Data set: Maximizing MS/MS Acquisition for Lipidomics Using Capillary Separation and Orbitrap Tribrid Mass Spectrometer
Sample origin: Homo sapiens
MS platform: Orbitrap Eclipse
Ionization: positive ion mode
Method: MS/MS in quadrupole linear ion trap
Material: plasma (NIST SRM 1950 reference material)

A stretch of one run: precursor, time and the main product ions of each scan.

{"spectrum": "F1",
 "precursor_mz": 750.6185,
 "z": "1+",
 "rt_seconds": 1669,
 "data": [[81.0331, 98], [88.0780, 307], [91.0331, 55], [93.0130, 83], [95.1050, 106], [97.0920, 50], [105.1030, 72], [119.1240, 62], [121.1270, 77], [129.1010, 43], [133.0270, 63], [146.9500, 296], [184.0650, 1000], [185.0901, 315], [186.1410, 191], [187.0520, 71], [203.2500, 53], [292.2390, 76], [359.2201, 92], [361.2960, 558], [364.2910, 65], [387.2541, 277], [390.3280, 299], [604.4061, 46], [604.7180, 53], [609.5710, 93], [626.5801, 475], [663.4060, 58]]}

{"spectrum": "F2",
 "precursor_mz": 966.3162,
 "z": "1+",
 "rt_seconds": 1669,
 "data": [[148.9480, 95], [167.0880, 49], [220.9760, 58], [225.0271, 170], [239.0100, 98], [285.0350, 359], [298.8990, 178], [299.3360, 95], [340.9990, 86], [342.7241, 32], [355.0380, 1000], [359.0100, 594], [371.1391, 108], [415.1370, 50], [429.1350, 192], [508.4220, 46], [775.1480, 35], [783.7030, 42], [930.2080, 42]]}

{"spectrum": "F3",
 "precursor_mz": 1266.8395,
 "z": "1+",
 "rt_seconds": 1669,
 "data": [[184.0720, 80], [214.1671, 67], [231.1050, 59], [252.1190, 51], [264.2730, 1000], [265.2101, 626], [266.2960, 73], [267.2921, 78], [273.8300, 94], [284.1100, 83], [310.7480, 98], [365.0060, 121], [380.3210, 95], [465.3460, 138], [479.0380, 98], [485.5850, 57], [613.4901, 65], [614.6620, 113], [631.4600, 177], [632.5370, 58], [632.8540, 55], [709.3370, 77], [733.3220, 67], [794.9290, 68], [808.4640, 72], [861.4640, 58], [927.3641, 86], [995.8330, 73]]}

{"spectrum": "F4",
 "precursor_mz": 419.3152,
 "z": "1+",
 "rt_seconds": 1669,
 "data": [[57.0781, 514], [57.9410, 182], [64.9121, 87], [69.0280, 249], [70.9820, 1000], [71.9920, 276], [81.1030, 114], [83.1070, 121], [85.0360, 617], [95.1110, 251], [96.9430, 149], [99.0141, 86], [109.0460, 138], [119.1090, 85], [121.0070, 243], [148.9370, 486], [150.0921, 467], [150.9540, 326], [165.1490, 119], [171.1830, 832], [172.2070, 816], [254.9441, 215], [319.1721, 118], [357.0510, 103], [365.3960, 169], [385.0330, 140], [385.4380, 115], [403.2320, 120]]}

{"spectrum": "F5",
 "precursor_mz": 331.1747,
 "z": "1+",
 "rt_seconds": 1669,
 "data": [[54.9351, 85], [56.9490, 81], [72.9700, 105], [81.0010, 132], [82.9291, 45], [90.9381, 157], [92.0500, 62], [95.0991, 55], [97.0770, 56], [99.0021, 1000], [108.1031, 124], [109.0790, 88], [116.9561, 40], [119.0261, 41], [129.0000, 46], [136.9360, 47], [149.0001, 81], [151.0080, 42], [161.1010, 46], [165.1410, 94], [175.0990, 69], [177.2061, 50], [205.0441, 55], [229.0541, 80], [271.0710, 125], [273.0910, 48], [275.0460, 50], [313.1981, 86]]}

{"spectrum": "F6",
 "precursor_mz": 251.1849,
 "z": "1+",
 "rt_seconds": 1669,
 "data": [[56.9500, 409], [57.9831, 81], [58.9680, 1000], [59.9770, 313], [81.0390, 98], [82.9231, 115], [85.0031, 204], [86.9701, 202], [95.9560, 124], [97.9150, 126], [98.9460, 233], [103.0420, 81], [120.0961, 186], [123.1650, 93], [139.8620, 75], [149.0700, 268], [149.9080, 210], [191.1421, 154], [192.1301, 162], [195.9870, 588], [206.2091, 220], [207.2030, 83], [209.9721, 104], [220.0950, 71], [224.2500, 224], [234.0680, 501], [235.0880, 705], [242.0630, 113]]}

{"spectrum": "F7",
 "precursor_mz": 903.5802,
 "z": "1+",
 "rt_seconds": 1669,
 "data": [[96.0690, 87], [104.0900, 92], [184.0621, 820], [202.8671, 92], [242.9260, 103], [251.1820, 110], [299.9651, 170], [334.0910, 107], [357.3260, 160], [376.3120, 119], [377.3661, 98], [382.2900, 81], [412.3680, 80], [426.3070, 169], [427.5260, 120], [502.4090, 287], [503.3020, 79], [520.5411, 181], [575.3290, 129], [576.3400, 136], [613.9910, 102], [635.5701, 609], [720.5660, 146], [759.5920, 1000], [818.6331, 354], [835.6871, 110], [841.5621, 118], [885.3011, 94]]}

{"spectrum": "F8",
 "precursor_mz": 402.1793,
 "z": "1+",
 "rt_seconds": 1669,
 "data": [[56.9821, 606], [71.0420, 301], [73.0980, 249], [97.0400, 217], [99.0690, 252], [99.9441, 223], [102.0111, 219], [111.0171, 244], [123.1151, 256], [149.0100, 1000], [150.9620, 224], [166.8640, 250], [167.8661, 227], [169.1060, 248], [193.2461, 261], [221.1781, 331], [223.1290, 364], [224.1141, 245], [225.2041, 264], [226.0560, 707], [227.0630, 592], [228.0130, 923], [240.8971, 565], [241.9821, 494], [284.0210, 208], [297.0301, 339], [298.1360, 868], [363.2570, 242]]}

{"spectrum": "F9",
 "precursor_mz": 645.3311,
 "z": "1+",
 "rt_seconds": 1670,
 "data": [[73.0480, 107], [75.0190, 95], [76.9050, 33], [81.0740, 102], [90.9581, 76], [93.0191, 33], [141.0010, 76], [145.1380, 30], [159.0710, 385], [303.1181, 39], [322.9220, 105], [324.9990, 127], [336.8900, 35], [337.1910, 51], [339.0771, 99], [383.0500, 34], [405.0230, 124], [406.9600, 273], [407.3040, 173], [421.0911, 42], [463.1041, 164], [465.1770, 58], [545.3080, 1000], [549.1220, 52], [561.4401, 30], [627.3691, 809], [628.0200, 67]]}

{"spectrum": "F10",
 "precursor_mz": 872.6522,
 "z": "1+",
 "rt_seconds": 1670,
 "data": [[86.1150, 122], [125.1030, 35], [146.9920, 56], [184.1010, 1000], [667.6220, 35], [689.6530, 178], [813.6000, 201], [872.6591, 106]]}

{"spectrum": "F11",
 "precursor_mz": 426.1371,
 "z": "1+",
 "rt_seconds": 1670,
 "data": [[71.0130, 46], [101.0960, 107], [121.1100, 36], [218.8541, 39], [229.0170, 1000], [230.8500, 46], [270.9800, 737], [288.7430, 35], [289.0981, 63], [320.2300, 31], [326.1461, 32], [349.1080, 323], [355.7550, 476], [383.4510, 48], [383.8260, 63], [408.4240, 39], [409.2421, 37]]}

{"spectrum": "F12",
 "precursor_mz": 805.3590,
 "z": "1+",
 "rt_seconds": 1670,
 "data": [[86.1011, 160], [146.9861, 194], [183.9960, 445], [185.1130, 79], [186.1370, 40], [267.1010, 34], [314.1761, 56], [328.3441, 47], [495.1701, 31], [496.3130, 112], [551.2200, 52], [551.6100, 42], [552.4180, 82], [600.4970, 90], [608.4791, 186], [621.5330, 112], [622.5580, 1000], [664.2941, 74], [746.5021, 437]]}

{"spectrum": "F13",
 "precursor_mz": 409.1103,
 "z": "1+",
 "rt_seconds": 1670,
 "data": [[56.9830, 37], [95.0610, 53], [101.0300, 31], [109.0960, 51], [121.0751, 39], [228.9550, 1000], [231.0300, 53], [247.0811, 41], [270.9580, 833], [289.1360, 32], [348.8310, 41], [353.2540, 31], [381.3460, 37], [391.3000, 63]]}

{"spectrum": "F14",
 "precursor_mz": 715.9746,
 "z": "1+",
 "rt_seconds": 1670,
 "data": [[183.9761, 92], [356.8140, 507], [384.9000, 586], [398.7090, 142], [399.7170, 272], [400.7470, 337], [425.7540, 110], [426.8370, 1000], [442.0670, 509], [467.7930, 117], [468.8820, 953], [483.7630, 303], [484.1980, 120], [510.9030, 983], [511.6151, 97], [514.8210, 429], [515.7380, 149], [536.8090, 209], [537.9451, 142], [541.9310, 112], [542.9891, 347], [564.0280, 131], [564.5610, 87], [564.9941, 141], [575.6200, 94], [578.9230, 649], [591.9520, 208], [606.0361, 591]]}

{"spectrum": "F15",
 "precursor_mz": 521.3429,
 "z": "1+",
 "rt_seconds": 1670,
 "data": [[83.0200, 31], [86.1170, 75], [104.1170, 568], [105.0281, 137], [121.0840, 45], [149.0160, 34], [183.9810, 1000], [184.9990, 285], [222.9280, 46], [264.2560, 158], [265.2780, 146], [283.0381, 51], [298.7740, 58], [301.2560, 41], [338.2531, 35], [450.7790, 35], [485.4340, 54], [503.3961, 332]]}

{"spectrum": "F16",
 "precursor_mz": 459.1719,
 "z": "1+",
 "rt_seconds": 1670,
 "data": [[56.9811, 77], [73.0621, 178], [91.0391, 241], [119.0460, 142], [123.0311, 82], [149.0141, 394], [150.0080, 215], [159.0750, 938], [167.0250, 316], [167.9480, 262], [221.0910, 377], [222.0141, 411], [225.1160, 652], [225.9400, 624], [226.9940, 106], [227.9391, 90], [239.1010, 417], [240.0400, 542], [246.2100, 106], [284.8860, 71], [295.1490, 97], [295.9830, 122], [296.3200, 98], [299.0511, 340], [300.0780, 675], [369.9730, 92], [370.3260, 127], [383.3521, 1000]]}

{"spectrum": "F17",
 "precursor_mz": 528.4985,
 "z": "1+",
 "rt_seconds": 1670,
 "data": [[83.0280, 36], [85.0440, 120], [86.0490, 102], [89.0381, 44], [100.9711, 58], [102.0990, 1000], [111.0670, 68], [124.9860, 59], [133.0441, 31], [184.0670, 598], [387.1720, 39], [457.3080, 40], [469.4150, 39], [493.7341, 33], [510.4160, 111]]}

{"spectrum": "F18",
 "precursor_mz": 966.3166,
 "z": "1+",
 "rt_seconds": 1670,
 "data": [[167.0600, 123], [201.9900, 142], [223.1530, 136], [238.9720, 99], [268.8760, 72], [271.8761, 88], [285.0000, 413], [286.2630, 72], [286.9000, 202], [298.8181, 171], [299.2780, 153], [301.0021, 170], [343.0420, 153], [354.7380, 74], [355.1090, 1000], [355.8470, 206], [356.1870, 108], [357.0861, 360], [358.9840, 796], [359.9791, 76], [361.0380, 443], [372.8501, 117], [429.0741, 234], [430.2801, 115], [430.9230, 97], [444.3681, 115], [485.2190, 86], [723.4901, 82]]}

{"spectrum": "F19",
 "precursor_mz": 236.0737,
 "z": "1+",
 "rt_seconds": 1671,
 "data": [[44.9110, 96], [56.0000, 162], [56.9250, 619], [57.9911, 176], [58.9370, 60], [73.9520, 37], [88.1121, 33], [95.0000, 420], [102.0360, 74], [103.9660, 153], [107.1181, 45], [110.0321, 56], [120.0011, 39], [122.9051, 55], [133.0060, 136], [137.1261, 53], [140.9450, 457], [179.0110, 189], [180.0880, 455], [181.8750, 37], [191.0770, 33], [194.1300, 39], [207.9790, 56], [218.2650, 93], [219.1160, 1000]]}

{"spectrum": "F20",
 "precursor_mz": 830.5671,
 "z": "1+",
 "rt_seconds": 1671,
 "data": [[86.0831, 117], [146.9320, 127], [184.0580, 1000], [185.0840, 134], [570.5421, 30], [625.5820, 32], [647.5590, 620], [771.5150, 228]]}

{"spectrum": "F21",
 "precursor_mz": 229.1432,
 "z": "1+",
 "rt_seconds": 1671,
 "data": [[54.9460, 163], [57.0120, 94], [66.9720, 52], [68.9330, 352], [71.0020, 37], [72.9950, 72], [83.0650, 85], [88.0770, 158], [94.9410, 40], [97.0990, 40], [100.0940, 1000], [104.9960, 45], [108.0090, 72], [114.0820, 251], [115.0490, 163], [142.0380, 51], [147.0011, 34], [151.0240, 131], [172.9720, 40], [183.0471, 47]]}

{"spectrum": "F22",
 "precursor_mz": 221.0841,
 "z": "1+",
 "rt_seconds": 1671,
 "data": [[56.9931, 53], [72.9841, 166], [75.0461, 41], [89.0160, 34], [91.0070, 320], [92.0001, 42], [93.0171, 170], [95.0560, 49], [107.1300, 47], [109.1110, 37], [123.0530, 45], [135.1031, 34], [148.9621, 1000], [177.0260, 41], [181.0110, 41], [205.0601, 36]]}

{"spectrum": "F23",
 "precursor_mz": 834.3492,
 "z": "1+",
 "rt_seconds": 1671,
 "data": [[86.0781, 80], [146.9521, 47], [184.0491, 1000], [185.0190, 127], [652.5570, 155], [776.5590, 67]]}

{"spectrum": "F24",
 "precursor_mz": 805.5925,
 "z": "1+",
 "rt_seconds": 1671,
 "data": [[86.0510, 191], [142.0430, 41], [146.9641, 186], [184.0730, 483], [185.0081, 48], [186.0651, 40], [314.2290, 31], [328.3550, 34], [390.4210, 36], [439.1720, 51], [495.3160, 151], [496.2370, 193], [551.3911, 127], [552.3960, 270], [600.4860, 123], [607.2021, 32], [608.4590, 271], [621.6480, 117], [622.5671, 1000], [623.0200, 70], [664.5480, 140], [746.6080, 426]]}

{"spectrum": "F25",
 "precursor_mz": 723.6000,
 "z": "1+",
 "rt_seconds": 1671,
 "data": [[86.0930, 43], [95.0070, 41], [97.0670, 34], [121.0460, 31], [146.9391, 748], [184.0660, 1000], [185.0600, 389], [186.0970, 293], [265.1741, 55], [441.3260, 46], [467.2501, 43], [495.2510, 36], [540.4080, 156], [540.7271, 101], [551.3500, 46], [577.5120, 369], [577.8850, 62], [599.5530, 732], [600.7780, 31], [608.1520, 49], [608.5591, 51], [664.3831, 210], [664.8460, 63], [723.6021, 510]]}

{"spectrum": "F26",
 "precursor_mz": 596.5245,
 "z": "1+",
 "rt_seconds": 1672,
 "data": [[83.0870, 87], [85.0951, 346], [95.1131, 213], [97.0891, 84], [121.0851, 193], [250.2490, 75], [280.2730, 112], [296.9481, 87], [298.9640, 122], [309.0490, 101], [311.0240, 189], [313.0810, 126], [314.1160, 78], [323.1471, 238], [337.3160, 266], [339.0770, 492], [355.1570, 79], [395.9831, 150], [415.0001, 156], [425.3031, 83], [484.1861, 88], [485.4780, 77], [501.3910, 106], [525.4971, 186], [543.2190, 127], [543.6100, 156], [561.6120, 1000], [578.4030, 154]]}

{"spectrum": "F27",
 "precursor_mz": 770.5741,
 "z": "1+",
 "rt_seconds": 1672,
 "data": [[407.3990, 50], [443.3151, 102], [502.4160, 546], [508.4530, 351], [629.6110, 1000]]}

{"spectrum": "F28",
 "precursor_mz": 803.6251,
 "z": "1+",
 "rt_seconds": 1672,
 "data": [[184.0630, 1000], [185.0710, 356], [186.1290, 221], [679.7240, 36]]}

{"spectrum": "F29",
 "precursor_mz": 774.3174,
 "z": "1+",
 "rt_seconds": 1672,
 "data": [[86.1060, 85], [146.9371, 164], [184.0740, 1000], [185.1060, 177], [185.9980, 79], [294.3430, 34], [314.3581, 118], [315.3690, 561], [316.3470, 584], [385.2230, 396], [392.3560, 87], [426.8850, 48], [510.6740, 37], [511.0200, 41], [514.8730, 37], [542.8950, 39], [571.6080, 60], [578.9620, 41], [593.5820, 190], [652.5601, 38], [717.5480, 138]]}

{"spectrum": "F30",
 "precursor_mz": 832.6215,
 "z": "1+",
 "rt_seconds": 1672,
 "data": [[146.9070, 162], [184.1241, 785], [341.2671, 53], [627.5931, 123], [649.6021, 1000], [773.5850, 363]]}

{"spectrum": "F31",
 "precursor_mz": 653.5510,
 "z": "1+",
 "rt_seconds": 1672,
 "data": [[66.9830, 449], [69.0730, 300], [71.0420, 474], [78.9980, 404], [81.0490, 680], [83.0441, 324], [85.0561, 446], [91.0760, 614], [93.0490, 518], [95.1090, 1000], [97.1190, 367], [105.0760, 389], [107.1090, 291], [109.0920, 571], [111.1251, 195], [117.0861, 193], [119.0820, 496], [121.0930, 192], [123.1200, 298], [131.1340, 268], [133.1040, 349], [145.0810, 190], [147.0961, 224], [203.1670, 274], [267.2950, 281], [341.3221, 329], [541.4531, 155], [597.4321, 445]]}

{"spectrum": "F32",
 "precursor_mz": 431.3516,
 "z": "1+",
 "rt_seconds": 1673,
 "data": [[57.0570, 161], [69.0720, 92], [70.9800, 177], [85.0890, 107], [91.0081, 187], [95.0740, 126], [97.1070, 89], [109.0710, 96], [133.0461, 142], [148.9230, 148], [150.9860, 263], [165.0120, 626], [166.0341, 558], [167.0520, 1000], [175.0780, 102], [178.0940, 88], [179.0801, 114], [191.1520, 101], [193.2000, 89], [203.1191, 135], [207.1050, 167], [225.0401, 99], [342.9360, 98], [360.7350, 138], [361.1731, 273], [375.2690, 96], [403.4631, 129], [413.4290, 97]]}

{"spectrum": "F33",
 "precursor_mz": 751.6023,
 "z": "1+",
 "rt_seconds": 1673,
 "data": [[71.0150, 35], [86.0390, 34], [88.1091, 140], [95.0711, 33], [121.0951, 48], [131.0550, 38], [135.0250, 36], [146.8940, 103], [184.0011, 1000], [184.9570, 41], [292.1741, 33], [359.1331, 38], [361.3090, 88], [362.4390, 135], [387.2451, 56], [388.3260, 116], [390.2400, 103], [568.5120, 256], [610.3521, 42], [610.7160, 49], [627.5140, 97], [692.4980, 86], [751.6030, 168]]}

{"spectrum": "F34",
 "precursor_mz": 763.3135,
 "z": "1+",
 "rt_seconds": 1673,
 "data": [[86.0411, 42], [184.0381, 1000], [185.0580, 348], [186.0311, 245], [187.0060, 34], [286.2790, 41], [639.4620, 33]]}

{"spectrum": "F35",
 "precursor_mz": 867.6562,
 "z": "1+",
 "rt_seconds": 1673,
 "data": [[87.0261, 38], [146.9940, 118], [184.0540, 1000], [185.0210, 485], [186.0600, 84], [186.8310, 31], [397.9370, 30], [449.3020, 44], [529.4900, 35], [554.4460, 48], [577.5771, 85], [599.6371, 141], [600.4710, 42], [656.8420, 56], [704.0181, 31], [723.5500, 43], [750.6890, 41], [782.6740, 220], [849.4230, 64], [867.6500, 113]]}

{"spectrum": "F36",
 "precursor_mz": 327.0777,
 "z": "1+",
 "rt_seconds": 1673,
 "data": [[56.9710, 63], [71.0500, 48], [73.0540, 106], [91.1261, 84], [97.1071, 35], [98.9930, 171], [153.0070, 45], [154.0950, 32], [221.1301, 694], [224.9850, 261], [226.8910, 33], [230.1360, 69], [233.0550, 81], [234.0421, 111], [239.0460, 1000], [243.9491, 35], [250.9870, 61], [252.1191, 45], [265.3040, 52], [268.1341, 33], [310.2071, 44]]}

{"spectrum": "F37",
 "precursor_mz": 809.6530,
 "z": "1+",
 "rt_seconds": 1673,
 "data": [[183.9310, 1000]]}

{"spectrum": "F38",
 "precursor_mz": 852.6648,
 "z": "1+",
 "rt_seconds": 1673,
 "data": [[86.0900, 64], [184.0141, 1000], [185.0590, 327], [186.0141, 240], [187.0260, 42], [198.0410, 43]]}

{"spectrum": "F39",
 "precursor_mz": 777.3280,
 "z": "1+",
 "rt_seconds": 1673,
 "data": [[80.9901, 47], [86.1050, 76], [93.0630, 53], [95.0831, 61], [107.1460, 37], [125.1340, 36], [146.9410, 141], [184.1051, 1000], [185.0831, 231], [186.0811, 94], [314.1841, 169], [315.3410, 78], [316.3030, 232], [317.3170, 183], [385.1291, 244], [386.2570, 352], [392.3571, 95], [393.2540, 71], [469.9691, 37], [511.8820, 80], [572.8580, 32], [579.7690, 51], [594.5961, 121], [606.9730, 42], [653.6641, 38], [716.8411, 64], [718.6370, 118], [760.3560, 249]]}

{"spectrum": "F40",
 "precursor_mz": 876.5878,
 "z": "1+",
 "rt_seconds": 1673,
 "data": [[86.0710, 108], [125.0140, 30], [162.9310, 96], [184.0750, 1000], [185.0780, 220], [186.1051, 83], [693.5560, 35], [817.6121, 144]]}

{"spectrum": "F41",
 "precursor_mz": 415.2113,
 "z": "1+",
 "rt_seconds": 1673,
 "data": [[70.9861, 48], [72.9700, 41], [91.0850, 55], [111.0770, 30], [119.1540, 1000], [120.0691, 468], [123.0571, 34], [129.0940, 33], [135.1631, 32], [151.0270, 57], [152.1530, 41], [216.1370, 42], [345.8060, 84]]}

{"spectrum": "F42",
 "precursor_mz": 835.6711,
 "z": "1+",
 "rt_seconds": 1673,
 "data": [[146.9471, 45], [184.0531, 1000], [185.0591, 123], [630.5931, 42], [652.6580, 134], [776.5980, 60]]}

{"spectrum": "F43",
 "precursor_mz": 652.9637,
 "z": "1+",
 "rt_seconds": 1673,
 "data": [[67.0451, 148], [69.0270, 99], [71.0320, 139], [78.9200, 147], [81.0620, 126], [93.1020, 117], [95.0911, 178], [97.1180, 92], [105.0911, 224], [117.0941, 88], [118.9081, 84], [131.0261, 97], [133.0461, 86], [356.7840, 122], [357.7990, 136], [400.8320, 129], [426.7110, 111], [427.8340, 458], [469.9170, 513], [484.7100, 131], [485.0750, 106], [511.9760, 445], [526.8030, 177], [527.1210, 208], [554.0140, 1000], [581.2960, 321], [586.0080, 360], [637.3600, 311]]}

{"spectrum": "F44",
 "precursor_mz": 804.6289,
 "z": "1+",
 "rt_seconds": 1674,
 "data": [[86.0700, 184], [146.9660, 227], [184.0650, 470], [185.1440, 100], [186.1360, 64], [313.1410, 41], [489.3351, 32], [495.3321, 116], [551.3250, 150], [599.5140, 120], [607.3881, 111], [621.5170, 1000], [622.2730, 35], [663.4840, 62], [745.5590, 358]]}

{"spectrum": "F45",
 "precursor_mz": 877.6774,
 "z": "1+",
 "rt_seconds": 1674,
 "data": [[86.1130, 188], [87.1100, 67], [146.8770, 44], [162.8660, 269], [183.9840, 1000], [185.0000, 345], [186.1130, 130], [626.5370, 42], [656.5370, 40], [694.5301, 34], [733.5801, 49], [792.6691, 32], [809.8500, 40], [818.5560, 533]]}

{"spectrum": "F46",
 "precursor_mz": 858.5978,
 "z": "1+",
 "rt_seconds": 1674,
 "data": [[146.9100, 235], [184.1040, 417], [283.8241, 35], [284.2081, 34], [315.2581, 99], [490.2801, 35], [515.2780, 40], [653.5530, 53], [674.6090, 32], [675.5690, 1000], [676.1850, 44], [799.6440, 411]]}

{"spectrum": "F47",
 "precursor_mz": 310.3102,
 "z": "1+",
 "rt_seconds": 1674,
 "data": [[54.9520, 81], [56.8960, 284], [58.9040, 631], [59.9521, 166], [68.9200, 139], [81.0340, 60], [83.0840, 185], [87.0380, 92], [95.0201, 96], [95.9210, 50], [97.0300, 263], [101.0280, 1000], [111.0790, 71], [117.1450, 50], [121.0420, 129], [123.0160, 145], [123.9530, 68], [135.0750, 65], [139.0400, 53], [149.0791, 100], [163.1741, 63], [178.9441, 48], [180.9110, 136], [202.9881, 53], [208.9320, 71], [254.1731, 60], [265.1360, 93], [293.3140, 48]]}

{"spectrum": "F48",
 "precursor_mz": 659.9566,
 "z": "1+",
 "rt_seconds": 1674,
 "data": [[179.1751, 80], [314.2440, 133], [381.8430, 132], [396.7081, 140], [409.0600, 111], [409.5010, 116], [409.8230, 286], [410.1841, 155], [424.0740, 101], [424.3970, 111], [424.7541, 207], [451.9730, 107], [465.7900, 106], [467.0171, 87], [481.0031, 185], [493.8340, 715], [508.6930, 779], [509.0910, 282], [511.7081, 77], [522.8781, 116], [533.6040, 77], [534.0650, 85], [534.9830, 130], [535.9620, 1000], [537.0021, 78], [538.9431, 128], [617.5941, 240], [618.0780, 427]]}

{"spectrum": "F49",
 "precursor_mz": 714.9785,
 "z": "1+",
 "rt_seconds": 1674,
 "data": [[120.8950, 193], [354.8741, 118], [355.4100, 105], [355.8300, 289], [383.7430, 672], [398.8700, 221], [399.8070, 130], [425.7080, 537], [426.1860, 226], [440.9850, 235], [455.0290, 122], [467.3490, 120], [467.8890, 797], [482.7740, 311], [493.8240, 152], [509.8900, 1000], [510.2830, 170], [510.7740, 104], [513.6871, 375], [514.0350, 221], [521.1630, 160], [526.0541, 112], [541.9450, 562], [563.2390, 206], [564.0220, 264], [577.9100, 692], [590.9561, 161], [604.9960, 748]]}

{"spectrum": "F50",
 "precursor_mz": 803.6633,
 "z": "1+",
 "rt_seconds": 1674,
 "data": [[86.0510, 60], [146.9720, 63], [184.0101, 1000], [184.9971, 279], [186.0081, 216], [679.6260, 115]]}

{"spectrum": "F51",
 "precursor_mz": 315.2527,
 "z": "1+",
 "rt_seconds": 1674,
 "data": [[54.8920, 255], [57.0000, 526], [57.9230, 154], [71.0720, 161], [73.9900, 119], [81.0150, 193], [83.0591, 233], [85.0050, 191], [91.0000, 142], [93.0010, 106], [96.9820, 120], [102.0860, 516], [121.0811, 172], [122.0671, 105], [139.1410, 342], [140.0630, 352], [149.0671, 147], [150.0221, 148], [159.0520, 155], [176.0691, 248], [184.0970, 165], [185.9591, 161], [203.1431, 448], [204.0811, 280], [216.0791, 1000], [227.1181, 296], [257.1261, 196], [260.2010, 145]]}
